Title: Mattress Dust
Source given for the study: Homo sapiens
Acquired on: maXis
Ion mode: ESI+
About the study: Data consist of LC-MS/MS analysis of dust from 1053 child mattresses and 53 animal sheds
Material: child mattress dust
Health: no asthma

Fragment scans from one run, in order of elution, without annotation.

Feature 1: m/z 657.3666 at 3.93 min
  657.3666 = 999

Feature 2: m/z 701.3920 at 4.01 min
  701.3916 = 999

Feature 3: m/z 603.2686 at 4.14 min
  209.0509 = 67
  227.0608 = 345
  228.0583 = 75
  245.0709 = 636
  246.0759 = 81
  247.0752 = 45
  263.0814 = 474
  264.0833 = 63
  281.0944 = 42
  415.1639 = 999
  416.1675 = 185
  417.1644 = 55
  433.1779 = 52

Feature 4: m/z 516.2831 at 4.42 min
  133.0878 = 75
  221.1405 = 73
  513.7819 = 57
  516.2809 = 999

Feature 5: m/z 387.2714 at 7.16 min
  149.0598 = 78
  254.2480 = 999
  255.2531 = 107
  268.2650 = 276
  269.2649 = 63
  321.1490 = 50
  387.2718 = 414

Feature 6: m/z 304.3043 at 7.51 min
  91.0556 = 260
  92.0588 = 31
  212.2393 = 999
  213.2413 = 114
  304.3022 = 467

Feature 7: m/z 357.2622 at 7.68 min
  282.2784 = 94
  296.2940 = 999
  297.2981 = 184
  298.2953 = 58
  357.2603 = 382

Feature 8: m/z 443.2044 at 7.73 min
  142.9398 = 128
  282.2789 = 54
  308.2932 = 266
  309.3028 = 73
  363.2452 = 69
  364.2550 = 65
  383.1577 = 63
  401.1614 = 54
  437.1833 = 51
  443.2050 = 999

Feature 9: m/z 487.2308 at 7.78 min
  142.9395 = 99
  352.3221 = 236
  353.3279 = 93
  365.1476 = 216
  367.2790 = 99
  383.1553 = 188
  401.1656 = 132
  407.2755 = 61
  419.1771 = 401
  420.1777 = 108
  437.1864 = 266
  438.1934 = 60
  487.2301 = 999

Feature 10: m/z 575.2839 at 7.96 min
  455.3322 = 75
  456.3305 = 28
  495.3273 = 41
  575.2834 = 999

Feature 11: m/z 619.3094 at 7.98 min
  193.0576 = 12
  499.3621 = 99
  500.3593 = 21
  619.3100 = 999

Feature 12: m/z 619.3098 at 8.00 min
  169.1962 = 15
  499.3598 = 71
  500.3651 = 32
  539.3636 = 18
  617.3683 = 21
  619.3103 = 999

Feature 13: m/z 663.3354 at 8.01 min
  543.3884 = 48
  544.3878 = 37
  583.3810 = 17
  661.4041 = 20
  663.3345 = 999

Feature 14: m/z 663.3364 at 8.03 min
  543.3835 = 83
  660.4003 = 40
  661.3998 = 68
  663.3340 = 999

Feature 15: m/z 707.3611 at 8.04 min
  365.1368 = 25
  587.4112 = 29
  605.4269 = 23
  606.4240 = 24
  704.4273 = 51
  705.4216 = 31
  707.3604 = 999

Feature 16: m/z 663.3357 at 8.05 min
  543.3834 = 87
  660.4120 = 41
  661.3964 = 39
  663.3360 = 999

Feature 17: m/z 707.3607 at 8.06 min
  587.4086 = 36
  605.4202 = 31
  704.4233 = 31
  707.3611 = 999

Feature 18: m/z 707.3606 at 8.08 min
  587.4133 = 49
  705.4127 = 33
  707.3614 = 999

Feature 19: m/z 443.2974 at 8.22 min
  243.1237 = 51
  308.2932 = 108
  309.2913 = 26
  377.1418 = 27
  443.2986 = 999

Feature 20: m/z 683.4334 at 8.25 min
  597.3233 = 33
  683.4340 = 999

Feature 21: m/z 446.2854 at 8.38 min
  177.1098 = 100
  282.2757 = 79
  283.2643 = 144
  377.2254 = 87
  421.2427 = 79
  443.3329 = 192
  446.2854 = 999

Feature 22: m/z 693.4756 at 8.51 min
  693.4751 = 999

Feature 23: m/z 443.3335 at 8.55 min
  175.1077 = 62
  185.0925 = 120
  283.2611 = 39
  443.3357 = 999

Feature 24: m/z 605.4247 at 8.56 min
  605.2731 = 11
  605.3516 = 6
  605.4247 = 999

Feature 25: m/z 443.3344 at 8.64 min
  309.2759 = 102
  385.2888 = 54
  443.3330 = 999

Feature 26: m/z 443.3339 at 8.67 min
  309.2799 = 126
  310.2830 = 49
  443.3329 = 999

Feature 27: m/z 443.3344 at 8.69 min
  309.2786 = 118
  310.2790 = 58
  441.3634 = 35
  443.3341 = 999

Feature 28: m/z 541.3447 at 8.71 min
  144.0765 = 38
  289.1621 = 31
  333.1863 = 45
  340.3182 = 55
  341.3251 = 27
  377.2233 = 27
  538.8273 = 34
  539.3330 = 23
  541.3447 = 999

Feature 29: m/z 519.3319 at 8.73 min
  133.0855 = 84
  144.0765 = 38
  166.0895 = 24
  177.1124 = 46
  178.9908 = 22
  221.1413 = 34
  289.1586 = 33
  333.1904 = 49
  516.3202 = 29
  516.8217 = 43
  517.3665 = 280
  519.3300 = 999

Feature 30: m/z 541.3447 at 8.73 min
  133.0875 = 87
  144.0758 = 76
  188.1046 = 66
  215.1291 = 134
  283.2611 = 158
  284.2656 = 67
  538.3386 = 59
  538.8427 = 87
  541.3436 = 999

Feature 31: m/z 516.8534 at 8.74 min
  133.0859 = 999
  144.0797 = 908
  177.1125 = 700
  188.1022 = 245
  221.1429 = 479
  283.2614 = 410
  289.1671 = 641
  331.1721 = 286
  333.1917 = 628
  377.2185 = 604
  419.2278 = 240
  463.2572 = 310
  514.4478 = 245

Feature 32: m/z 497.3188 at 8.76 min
  133.0874 = 40
  144.0780 = 69
  166.0906 = 25
  177.1138 = 29
  333.1831 = 35
  377.2128 = 39
  419.2307 = 26
  427.2039 = 26
  437.2447 = 21
  482.2639 = 26
  494.3123 = 27
  494.8112 = 67
  495.3051 = 23
  497.3172 = 999

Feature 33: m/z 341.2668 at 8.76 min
  341.2671 = 999

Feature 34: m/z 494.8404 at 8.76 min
  133.0875 = 805
  144.0784 = 474
  166.0910 = 260
  177.1128 = 999
  188.1032 = 231
  289.1662 = 474
  333.1924 = 736
  375.2003 = 226
  377.2149 = 538
  419.2249 = 297
  420.2294 = 320
  443.2957 = 342
  481.2659 = 444

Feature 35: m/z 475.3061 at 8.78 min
  117.0930 = 19
  133.0864 = 49
  144.0772 = 42
  166.0916 = 32
  177.1137 = 29
  282.2797 = 45
  289.1628 = 30
  311.2997 = 22
  333.1867 = 52
  377.2138 = 25
  472.2974 = 41
  472.8004 = 55
  473.3426 = 228
  475.3054 = 999

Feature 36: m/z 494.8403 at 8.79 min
  133.0861 = 630
  144.0769 = 743
  166.0923 = 684
  177.1120 = 999
  333.1869 = 993

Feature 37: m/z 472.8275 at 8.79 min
  144.0783 = 999
  177.1128 = 749
  333.1844 = 874
  334.1894 = 596
  377.2141 = 479
  463.2551 = 512

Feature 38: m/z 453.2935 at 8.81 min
  177.1151 = 44
  184.0472 = 40
  233.0739 = 45
  333.1942 = 39
  450.7878 = 92
  451.2871 = 35
  453.2929 = 999

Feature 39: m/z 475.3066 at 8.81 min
  133.0874 = 58
  177.1158 = 73
  188.1023 = 57
  282.2755 = 53
  333.1893 = 55
  472.8023 = 76
  473.3428 = 279
  475.3041 = 999

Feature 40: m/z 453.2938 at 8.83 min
  133.0839 = 55
  177.1096 = 63
  450.7862 = 86
  451.2857 = 66
  453.2918 = 999

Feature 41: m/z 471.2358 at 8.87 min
  142.9408 = 170
  391.2893 = 62
  471.2366 = 999

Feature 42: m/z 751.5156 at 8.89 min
  749.5118 = 17
  751.5164 = 999

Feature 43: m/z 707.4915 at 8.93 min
  705.4799 = 5
  707.4915 = 999

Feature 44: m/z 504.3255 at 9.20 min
  133.0854 = 49
  166.0886 = 49
  177.1120 = 64
  289.1637 = 67
  333.1833 = 90
  375.2019 = 54
  377.2124 = 47
  501.3184 = 71
  501.3704 = 65
  504.3264 = 999

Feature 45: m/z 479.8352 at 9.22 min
  133.0873 = 602
  144.0775 = 426
  177.1100 = 999
  289.1582 = 251
  333.1860 = 487
  377.2181 = 368
  399.2704 = 234
  415.2603 = 286
  443.2872 = 219
  457.2911 = 322

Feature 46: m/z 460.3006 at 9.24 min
  144.0766 = 77
  177.1136 = 125
  324.3330 = 106
  326.3065 = 85
  457.3035 = 79
  460.3002 = 999

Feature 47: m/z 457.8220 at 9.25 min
  133.0878 = 586
  166.0885 = 581
  177.1126 = 913
  326.3064 = 999
  333.1914 = 568
  377.2173 = 456
  419.2130 = 547

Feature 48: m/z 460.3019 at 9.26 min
  177.1168 = 72
  326.3022 = 79
  333.1865 = 104
  457.2945 = 74
  458.3649 = 71
  460.3009 = 999

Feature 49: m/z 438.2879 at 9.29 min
  133.0851 = 108
  435.2874 = 105
  435.7870 = 98
  438.2871 = 999

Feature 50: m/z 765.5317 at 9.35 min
  283.2590 = 41
  765.5323 = 999

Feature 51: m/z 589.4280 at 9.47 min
  589.4277 = 999
